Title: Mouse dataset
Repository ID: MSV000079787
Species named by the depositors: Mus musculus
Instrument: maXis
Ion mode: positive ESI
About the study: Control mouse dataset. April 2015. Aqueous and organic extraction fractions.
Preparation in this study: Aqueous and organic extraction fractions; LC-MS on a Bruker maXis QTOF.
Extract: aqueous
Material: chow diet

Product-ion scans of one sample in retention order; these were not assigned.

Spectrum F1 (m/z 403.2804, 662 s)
[115.964, 17];[117.959, 11];[133.972, 13];[177.005, 9];[179.978, 9];[211.074, 10];[212.976, 9];[218.102, 10];[312.899, 10];[319.194, 76];[337.202, 100];[355.219, 12];[371.254, 11];[372.252, 12]

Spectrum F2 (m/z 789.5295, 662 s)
[184.073, 74];[185.075, 14];[195.068, 6];[273.134, 6];[401.126, 7];[457.180, 8];[465.232, 7];[469.198, 6];[508.269, 6];[603.536, 7];[605.562, 7];[725.516, 6];[786.633, 7];[789.528, 100]

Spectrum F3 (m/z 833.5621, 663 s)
[135.120, 15];[146.115, 13];[184.067, 24];[185.073, 18];[342.967, 14];[393.071, 14];[484.684, 13];[494.699, 14];[554.194, 13];[634.897, 14];[670.588, 16];[677.652, 14];[713.871, 15];[833.561, 100]

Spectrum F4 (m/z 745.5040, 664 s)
[130.974, 4];[184.075, 22];[316.089, 4];[319.193, 8];[332.129, 4];[337.208, 5];[368.193, 4];[428.198, 4];[466.065, 4];[539.746, 4];[616.073, 4];[648.783, 4];[743.477, 5];[745.505, 100]

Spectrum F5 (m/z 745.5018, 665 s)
[184.071, 21];[327.128, 6];[331.078, 5];[337.203, 6];[400.767, 5];[407.110, 5];[441.169, 5];[509.001, 5];[549.258, 5];[556.051, 5];[689.490, 5];[743.501, 7];[743.975, 5];[745.504, 100]

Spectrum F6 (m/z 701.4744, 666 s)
[184.073, 5];[319.204, 4];[337.204, 5];[364.255, 4];[381.094, 4];[388.231, 5];[405.219, 4];[421.241, 4];[423.253, 6];[428.668, 4];[536.142, 4];[644.020, 5];[699.461, 11];[701.478, 100]

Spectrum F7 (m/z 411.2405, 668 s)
[121.102, 6];[126.976, 6];[149.013, 8];[161.027, 6];[234.099, 6];[274.145, 8];[313.219, 7];[319.194, 41];[320.195, 19];[321.170, 7];[337.205, 100];[338.204, 19];[389.088, 6];[409.276, 14]

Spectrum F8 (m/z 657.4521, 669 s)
[137.070, 4];[209.977, 4];[219.151, 4];[229.039, 4];[268.170, 4];[270.107, 4];[337.206, 6];[375.233, 4];[408.132, 4];[417.668, 4];[429.988, 4];[467.385, 4];[655.435, 11];[657.451, 100]

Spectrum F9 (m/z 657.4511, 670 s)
[107.083, 5];[229.961, 7];[278.060, 6];[319.194, 8];[320.190, 8];[324.044, 6];[336.161, 6];[337.204, 7];[382.969, 6];[468.177, 5];[533.155, 6];[655.430, 9];[655.927, 7];[657.454, 100]

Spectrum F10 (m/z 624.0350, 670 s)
[477.988, 5];[540.005, 14];[558.016, 6];[622.029, 100]

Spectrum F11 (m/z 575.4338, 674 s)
[111.046, 10];[144.070, 9];[226.129, 12];[246.151, 9];[296.201, 11];[301.085, 10];[313.204, 17];[318.827, 9];[319.192, 72];[320.195, 20];[337.203, 100];[338.207, 27];[355.212, 14];[573.440, 11]

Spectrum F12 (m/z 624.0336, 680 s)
[477.988, 5];[540.006, 14];[622.029, 100]

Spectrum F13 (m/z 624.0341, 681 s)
[477.987, 5];[540.005, 15];[622.029, 100]

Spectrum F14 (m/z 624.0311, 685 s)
[477.989, 5];[540.006, 14];[622.029, 100]

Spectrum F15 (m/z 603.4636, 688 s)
[319.194, 28];[320.191, 6];[321.208, 70];[322.211, 17];[325.211, 5];[337.205, 34];[338.209, 6];[339.220, 100];[339.339, 4];[340.221, 37];[341.224, 5];[355.210, 5];[357.231, 20];[358.233, 7]

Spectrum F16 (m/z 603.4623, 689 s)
[319.192, 15];[320.194, 6];[321.209, 72];[322.211, 21];[325.204, 5];[337.203, 24];[338.208, 7];[339.219, 100];[340.225, 27];[341.229, 6];[355.215, 5];[357.230, 29]

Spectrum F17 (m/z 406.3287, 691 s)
[127.926, 6];[206.225, 6];[215.951, 6];[226.105, 7];[270.129, 6];[289.191, 6];[319.194, 19];[321.208, 88];[322.209, 14];[339.219, 100];[340.222, 17];[357.227, 21];[360.317, 11];[406.332, 6]

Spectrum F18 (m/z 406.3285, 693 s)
[140.026, 9];[169.019, 8];[175.112, 9];[184.072, 12];[223.090, 11];[247.044, 9];[319.193, 27];[321.208, 65];[322.213, 24];[337.204, 13];[339.219, 100];[340.219, 14];[357.229, 34];[406.324, 12]

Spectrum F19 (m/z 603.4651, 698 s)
[115.071, 15];[239.055, 16];[262.081, 15];[310.215, 15];[319.190, 30];[320.192, 23];[321.210, 94];[337.199, 54];[338.209, 18];[339.216, 100];[340.222, 15];[352.004, 16];[355.215, 27];[357.226, 25]

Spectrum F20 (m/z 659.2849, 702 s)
[217.093, 13];[220.021, 14];[241.072, 14];[274.982, 13];[362.078, 14];[407.063, 13];[416.859, 15];[433.855, 16];[462.938, 13];[490.961, 14];[495.230, 14];[540.089, 14];[657.452, 21];[659.284, 100]

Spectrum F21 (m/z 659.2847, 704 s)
[131.001, 11];[155.003, 11];[317.985, 10];[319.198, 11];[404.986, 11];[418.836, 13];[421.410, 11];[432.981, 11];[464.533, 12];[477.512, 13];[508.467, 11];[581.202, 11];[657.467, 11];[659.287, 100]

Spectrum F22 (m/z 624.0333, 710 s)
[477.988, 5];[540.006, 12];[558.016, 5];[622.028, 100]

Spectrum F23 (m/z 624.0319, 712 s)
[477.988, 6];[540.005, 14];[558.016, 5];[622.029, 100]

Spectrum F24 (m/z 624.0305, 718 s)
[477.988, 5];[540.006, 14];[558.016, 5];[622.029, 100]

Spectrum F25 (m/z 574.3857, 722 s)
[127.108, 18];[145.040, 16];[148.051, 15];[209.076, 15];[209.969, 15];[223.090, 14];[281.192, 17];[306.134, 15];[331.223, 18];[337.004, 15];[365.084, 17];[384.064, 15];[571.891, 16];[574.386, 100]

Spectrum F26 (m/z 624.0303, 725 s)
[477.986, 4];[540.005, 13];[558.015, 4];[622.029, 100]

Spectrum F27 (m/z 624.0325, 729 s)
[477.989, 5];[540.005, 14];[558.017, 5];[622.028, 100]

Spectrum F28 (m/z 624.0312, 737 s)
[477.990, 4];[540.005, 12];[558.013, 5];[622.028, 100]

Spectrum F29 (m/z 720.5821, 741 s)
[152.870, 8];[168.058, 8];[184.072, 100];[185.077, 12];[200.044, 11];[365.114, 14];[386.858, 8];[440.747, 8];[554.794, 8];[557.883, 8];[574.695, 10];[656.419, 8];[718.190, 9];[720.592, 9]

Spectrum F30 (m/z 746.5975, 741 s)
[117.108, 9];[184.072, 100];[185.080, 15];[187.147, 10];[224.081, 8];[349.246, 9];[378.344, 9];[480.029, 9];[493.734, 8];[521.315, 8];[533.495, 9];[603.532, 11];[622.022, 9];[744.573, 9]

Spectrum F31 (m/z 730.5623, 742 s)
[174.136, 14];[184.073, 100];[185.073, 15];[282.276, 18];[292.299, 14];[294.310, 16];[339.287, 16];[367.328, 15];[368.323, 14];[727.479, 23];[727.970, 17];[728.483, 21];[728.528, 15];[728.981, 19]

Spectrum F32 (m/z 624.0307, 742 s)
[477.989, 5];[540.004, 11];[622.028, 100]

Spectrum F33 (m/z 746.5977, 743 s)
[99.080, 10];[99.118, 11];[104.109, 11];[184.073, 100];[185.075, 14];[186.125, 12];[210.113, 10];[325.037, 11];[353.271, 10];[441.324, 10];[551.709, 10];[714.786, 10];[744.566, 13];[746.589, 17]

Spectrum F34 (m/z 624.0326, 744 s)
[477.990, 6];[540.005, 14];[558.017, 6];[622.029, 100]

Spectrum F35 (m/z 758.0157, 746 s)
[117.090, 4];[125.001, 6];[184.072, 100];[185.078, 8];[390.271, 5];[478.339, 4];[522.342, 5];[551.492, 7];[573.489, 6];[758.008, 18]

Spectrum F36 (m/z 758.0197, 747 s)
[115.078, 4];[184.073, 100];[185.077, 5];[339.288, 5];[758.011, 13]

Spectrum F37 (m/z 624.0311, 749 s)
[475.991, 5];[477.988, 7];[540.006, 14];[558.014, 7];[622.028, 100]

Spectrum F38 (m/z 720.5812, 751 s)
[69.031, 10];[124.079, 9];[134.106, 10];[150.058, 11];[184.073, 100];[185.071, 14];[262.265, 11];[351.802, 10];[372.068, 10];[537.003, 9];[620.636, 9];[644.031, 9];[717.449, 10];[720.583, 13]

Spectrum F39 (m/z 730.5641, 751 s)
[124.999, 11];[129.092, 12];[145.025, 12];[184.071, 100];[235.236, 13];[339.284, 19];[364.327, 12];[537.917, 12];[554.522, 16];[589.547, 16];[591.562, 13];[727.979, 16];[728.505, 14];[729.008, 22]

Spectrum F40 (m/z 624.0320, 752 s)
[475.993, 4];[477.986, 6];[540.006, 16];[558.014, 6];[622.029, 100]

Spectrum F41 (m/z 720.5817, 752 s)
[117.092, 8];[119.091, 8];[184.073, 100];[185.078, 18];[279.226, 8];[314.287, 8];[350.788, 8];[365.114, 10];[389.241, 7];[392.803, 9];[486.961, 9];[717.492, 14];[718.585, 11];[720.587, 18]

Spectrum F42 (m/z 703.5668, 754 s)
[102.072, 4];[174.062, 4];[175.948, 4];[184.073, 100];[185.076, 14];[293.222, 5];[323.732, 4];[339.285, 6];[340.306, 6];[364.256, 7];[397.094, 4];[512.302, 4];[612.999, 4];[703.577, 5]

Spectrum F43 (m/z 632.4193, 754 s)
[191.028, 15];[260.961, 14];[281.746, 14];[343.306, 14];[365.084, 20];[388.237, 16];[391.081, 15];[426.228, 16];[474.338, 14];[610.037, 16];[611.630, 15];[629.817, 18];[630.413, 15];[632.424, 100]

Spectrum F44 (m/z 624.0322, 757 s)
[477.990, 5];[540.005, 15];[558.014, 5];[622.029, 100]

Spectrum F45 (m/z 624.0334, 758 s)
[477.989, 7];[540.006, 13];[558.016, 5];[622.029, 100]

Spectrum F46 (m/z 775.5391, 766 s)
[135.016, 12];[139.989, 12];[184.072, 100];[215.155, 15];[221.118, 11];[253.144, 13];[375.250, 11];[406.421, 11];[417.123, 11];[446.284, 12];[447.297, 18];[466.211, 13];[737.483, 14];[771.999, 14]

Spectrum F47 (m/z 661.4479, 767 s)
[122.101, 15];[122.918, 19];[195.794, 19];[295.879, 16];[321.940, 17];[579.653, 23];[609.378, 18];[612.758, 16];[639.438, 18];[658.749, 16];[658.802, 28];[659.246, 19];[659.442, 33];[661.442, 100]

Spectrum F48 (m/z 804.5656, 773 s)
[149.126, 16];[175.136, 26];[184.072, 100];[185.077, 29];[313.189, 17];[371.239, 18];[389.246, 19];[416.960, 18];[505.328, 19];[563.382, 22];[619.476, 17];[621.417, 21];[622.416, 18];[737.483, 19]

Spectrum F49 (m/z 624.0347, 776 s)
[477.989, 7];[540.006, 14];[558.015, 5];[622.028, 100]

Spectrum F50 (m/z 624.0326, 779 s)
[477.988, 5];[540.004, 12];[558.013, 5];[622.028, 100]

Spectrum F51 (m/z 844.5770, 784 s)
[99.080, 6];[117.096, 8];[175.130, 6];[184.073, 47];[187.090, 7];[223.902, 6];[250.910, 6];[531.351, 7];[738.525, 9];[761.190, 6];[836.961, 6];[841.065, 12];[842.532, 6];[844.577, 100]

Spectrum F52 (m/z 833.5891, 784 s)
[157.107, 18];[159.144, 17];[184.073, 100];[185.076, 19];[186.121, 23];[331.219, 15];[389.242, 22];[447.290, 35];[563.365, 22];[597.401, 16];[622.405, 16];[679.454, 38];[747.492, 16];[808.856, 17]

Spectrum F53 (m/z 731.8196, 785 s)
[104.109, 5];[158.139, 5];[184.072, 100];[185.079, 6];[338.280, 7];[339.286, 14];[360.202, 5];[591.569, 7];[592.862, 7];[622.416, 6];[666.441, 6];[697.214, 5];[712.431, 6];[731.817, 27]

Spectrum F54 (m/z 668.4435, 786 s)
[174.073, 15];[372.833, 14];[432.054, 14];[468.276, 17];[469.794, 15];[525.823, 18];[527.161, 21];[622.023, 62];[623.032, 20];[623.371, 14];[649.670, 15];[664.800, 14];[666.439, 17];[668.440, 100]

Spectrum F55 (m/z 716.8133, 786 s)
[184.075, 89];[264.260, 14];[265.275, 16];[284.808, 15];[342.241, 14];[380.236, 13];[432.265, 16];[563.361, 14];[575.499, 15];[594.894, 13];[658.450, 15];[668.385, 13];[697.448, 14];[716.809, 100]

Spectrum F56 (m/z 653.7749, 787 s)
[157.102, 12];[174.073, 13];[204.167, 12];[268.829, 11];[338.207, 11];[360.894, 11];[388.241, 12];[417.754, 11];[447.295, 15];[473.056, 13];[613.630, 11];[635.404, 11];[638.656, 12];[653.769, 100]

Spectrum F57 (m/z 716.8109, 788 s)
[144.081, 11];[177.122, 11];[184.070, 100];[186.128, 12];[189.146, 11];[264.265, 15];[282.266, 11];[436.261, 12];[575.500, 11];[576.490, 18];[577.528, 14];[613.453, 13];[686.436, 11];[716.811, 70]

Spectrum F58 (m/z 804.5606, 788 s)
[146.986, 29];[157.097, 10];[184.073, 100];[267.793, 11];[561.367, 10];[621.474, 18];[622.500, 12];[624.475, 12];[701.430, 10];[745.480, 29];[750.821, 11];[801.042, 13];[801.556, 11];[802.638, 11]

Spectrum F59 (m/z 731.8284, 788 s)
[146.987, 8];[184.072, 100];[185.074, 11];[279.270, 9];[313.273, 10];[339.286, 21];[340.288, 10];[366.300, 8];[374.714, 8];[392.302, 9];[505.312, 9];[545.444, 10];[591.562, 11];[731.819, 40]

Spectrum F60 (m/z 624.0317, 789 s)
[477.987, 5];[540.007, 14];[558.016, 4];[622.029, 100]

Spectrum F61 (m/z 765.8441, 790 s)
[158.124, 8];[184.072, 100];[184.104, 9];[185.077, 12];[505.326, 10];[512.325, 8];[625.514, 11];[627.544, 13];[712.112, 8];[722.704, 8];[745.230, 7];[762.579, 8];[763.306, 11];[765.844, 61]

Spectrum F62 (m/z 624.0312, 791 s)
[477.991, 6];[540.006, 14];[622.029, 100]

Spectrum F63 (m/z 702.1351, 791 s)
[121.099, 15];[184.072, 34];[195.149, 14];[279.263, 15];[285.255, 16];[339.283, 31];[390.265, 14];[512.312, 20];[563.519, 14];[699.446, 18];[699.480, 14];[700.129, 15];[700.473, 16];[702.138, 100]

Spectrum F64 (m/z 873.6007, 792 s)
[106.967, 13];[175.132, 12];[177.114, 11];[184.071, 37];[186.116, 13];[239.135, 11];[396.996, 11];[431.289, 11];[467.317, 12];[495.089, 11];[651.407, 14];[679.444, 12];[806.526, 12];[873.605, 100]

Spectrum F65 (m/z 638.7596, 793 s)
[137.106, 22];[185.127, 21];[205.146, 24];[279.200, 21];[319.223, 31];[347.137, 20];[381.273, 21];[409.279, 22];[549.850, 24];[553.351, 20];[614.385, 20];[630.722, 20];[635.414, 20];[638.765, 100]

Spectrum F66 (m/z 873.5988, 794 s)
[137.105, 7];[157.119, 7];[175.128, 6];[184.071, 20];[389.257, 8];[462.686, 6];[524.223, 6];[613.374, 6];[702.469, 7];[792.502, 7];[829.538, 7];[848.881, 6];[867.737, 6];[873.599, 100]

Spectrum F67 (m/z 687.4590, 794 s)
[87.064, 7];[117.091, 9];[137.107, 7];[144.075, 7];[214.139, 7];[271.082, 7];[424.258, 7];[438.790, 7];[563.368, 10];[621.420, 9];[635.239, 7];[674.930, 7];[683.161, 7];[687.459, 100]

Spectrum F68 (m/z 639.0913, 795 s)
[175.129, 16];[206.059, 11];[280.282, 11];[341.203, 12];[360.769, 11];[433.246, 12];[440.263, 11];[482.841, 11];[518.844, 11];[541.351, 10];[593.405, 13];[594.384, 13];[636.985, 10];[639.093, 100]

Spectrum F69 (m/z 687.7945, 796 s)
[233.184, 7];[323.181, 8];[378.282, 7];[380.255, 7];[440.279, 7];[446.788, 8];[468.302, 7];[558.692, 7];[645.684, 7];[662.184, 8];[685.430, 8];[685.613, 7];[685.811, 8];[687.795, 100]

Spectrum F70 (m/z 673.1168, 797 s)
[99.078, 7];[195.126, 7];[272.125, 8];[335.201, 8];[365.094, 8];[438.790, 7];[477.288, 8];[543.341, 8];[565.347, 8];[596.881, 7];[628.405, 7];[668.081, 9];[670.462, 7];[673.118, 100]

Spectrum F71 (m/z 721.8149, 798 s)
[184.071, 100];[185.069, 17];[307.194, 11];[310.113, 11];[361.273, 12];[387.241, 11];[421.263, 11];[438.310, 13];[487.325, 12];[524.327, 11];[718.863, 12];[719.496, 21];[720.003, 15];[721.818, 40]

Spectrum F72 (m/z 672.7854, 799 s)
[157.102, 9];[181.122, 9];[365.104, 16];[389.257, 10];[417.775, 10];[425.776, 13];[524.997, 9];[599.407, 12];[615.737, 9];[669.435, 9];[669.478, 12];[669.965, 14];[670.135, 10];[672.786, 100]

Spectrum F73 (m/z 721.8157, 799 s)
[117.092, 13];[138.111, 10];[184.072, 64];[249.170, 10];[361.268, 14];[364.259, 10];[381.219, 10];[433.254, 10];[453.303, 10];[499.985, 11];[672.770, 11];[689.464, 10];[719.492, 17];[721.809, 100]

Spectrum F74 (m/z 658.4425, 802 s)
[108.083, 13];[117.091, 18];[174.068, 11];[361.794, 11];[381.257, 11];[389.255, 15];[438.798, 12];[482.806, 14];[511.456, 11];[639.776, 16];[656.458, 12];[656.671, 17];[656.938, 16];[658.443, 100]

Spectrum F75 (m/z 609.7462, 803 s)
[363.198, 10];[374.733, 11];[393.201, 11];[409.266, 15];[433.280, 10];[446.775, 10];[453.303, 11];[458.295, 11];[467.815, 10];[546.388, 12];[557.690, 11];[561.385, 12];[592.386, 10];[609.743, 100]

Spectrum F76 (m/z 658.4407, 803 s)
[186.125, 6];[255.159, 7];[291.204, 7];[360.208, 6];[387.245, 7];[429.273, 6];[510.326, 6];[563.349, 6];[642.169, 7];[656.169, 7];[656.669, 10];[656.678, 10];[656.910, 15];[658.442, 100]

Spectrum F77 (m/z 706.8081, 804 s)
[117.090, 11];[133.085, 9];[184.072, 20];[185.079, 12];[207.072, 8];[447.291, 12];[547.354, 8];[564.546, 8];[621.413, 14];[667.435, 9];[691.456, 8];[704.220, 10];[704.447, 8];[706.807, 100]

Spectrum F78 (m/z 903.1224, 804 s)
[137.105, 5];[175.133, 8];[184.072, 9];[186.119, 6];[215.139, 6];[563.382, 5];[568.727, 5];[609.737, 5];[659.027, 5];[711.390, 6];[896.635, 5];[900.005, 5];[900.600, 7];[903.120, 100]

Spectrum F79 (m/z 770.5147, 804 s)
[184.072, 72];[254.158, 11];[262.252, 15];[477.306, 12];[497.811, 12];[537.275, 11];[621.411, 18];[627.523, 14];[627.542, 11];[629.543, 12];[699.070, 13];[709.537, 14];[746.469, 12];[770.511, 100]

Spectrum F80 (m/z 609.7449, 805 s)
[135.117, 6];[137.107, 6];[215.145, 6];[333.276, 6];[386.767, 6];[445.271, 6];[447.292, 6];[483.318, 6];[497.318, 6];[505.342, 7];[518.655, 6];[554.372, 7];[589.595, 6];[609.745, 100]

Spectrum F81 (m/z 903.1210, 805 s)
[147.986, 4];[161.118, 4];[244.166, 4];[253.198, 4];[306.002, 5];[347.827, 4];[369.929, 4];[389.764, 5];[432.769, 5];[504.172, 4];[796.597, 4];[898.955, 4];[901.605, 4];[903.119, 100]

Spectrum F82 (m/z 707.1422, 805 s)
[184.072, 22];[331.216, 9];[439.281, 11];[463.292, 7];[503.328, 8];[689.098, 7];[689.448, 7];[704.199, 11];[704.310, 8];[704.444, 10];[704.483, 10];[704.964, 8];[705.506, 11];[707.142, 100]

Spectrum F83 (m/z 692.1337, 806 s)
[117.091, 34];[157.123, 13];[185.119, 11];[447.283, 13];[508.316, 11];[527.147, 15];[540.848, 13];[552.502, 11];[561.360, 15];[661.441, 11];[682.449, 14];[689.439, 21];[689.708, 23];[692.132, 100]

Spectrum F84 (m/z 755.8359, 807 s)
[184.073, 100];[235.154, 5];[311.248, 7];[339.199, 10];[339.287, 8];[403.255, 6];[625.410, 5];[681.419, 8];[707.150, 6];[707.483, 5];[715.964, 6];[744.492, 5];[752.174, 6];[755.838, 52]

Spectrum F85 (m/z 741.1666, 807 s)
[152.118, 11];[184.076, 15];[233.175, 11];[437.265, 12];[448.308, 10];[498.331, 11];[515.293, 11];[554.349, 10];[590.726, 12];[634.917, 10];[641.932, 11];[672.414, 11];[721.804, 12];[741.159, 100]

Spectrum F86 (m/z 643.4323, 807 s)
[117.092, 15];[133.085, 17];[143.066, 12];[175.129, 12];[177.114, 19];[210.110, 12];[343.210, 13];[389.249, 13];[434.278, 16];[491.312, 17];[531.373, 13];[638.483, 14];[641.928, 13];[643.432, 100]

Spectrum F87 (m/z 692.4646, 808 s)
[117.091, 14];[192.108, 9];[233.174, 10];[249.173, 9];[387.245, 9];[409.262, 11];[446.292, 9];[447.278, 11];[461.270, 9];[518.365, 9];[548.348, 9];[678.679, 10];[689.426, 10];[692.463, 100]

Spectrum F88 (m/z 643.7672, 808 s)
[133.080, 7];[139.074, 7];[144.078, 7];[206.138, 7];[365.104, 8];[438.288, 8];[460.309, 7];[525.864, 7];[563.366, 9];[577.375, 7];[609.708, 7];[641.926, 8];[642.163, 12];[643.767, 100]

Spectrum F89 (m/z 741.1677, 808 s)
[124.999, 8];[158.126, 7];[175.133, 7];[184.069, 9];[215.138, 6];[417.757, 10];[423.721, 7];[453.286, 9];[454.295, 7];[692.126, 7];[737.155, 7];[737.722, 7];[739.191, 7];[741.163, 100]

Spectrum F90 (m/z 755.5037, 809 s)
[175.131, 14];[184.073, 49];[185.075, 7];[339.288, 8];[359.730, 6];[390.304, 7];[400.270, 7];[438.289, 7];[454.766, 6];[550.831, 6];[715.470, 7];[751.749, 8];[752.753, 8];[755.506, 100]

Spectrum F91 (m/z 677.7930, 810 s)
[117.090, 18];[137.104, 10];[166.136, 10];[195.150, 14];[203.048, 11];[365.104, 10];[409.265, 10];[446.953, 10];[449.295, 10];[505.341, 12];[545.393, 12];[609.403, 10];[613.907, 13];[677.791, 100]
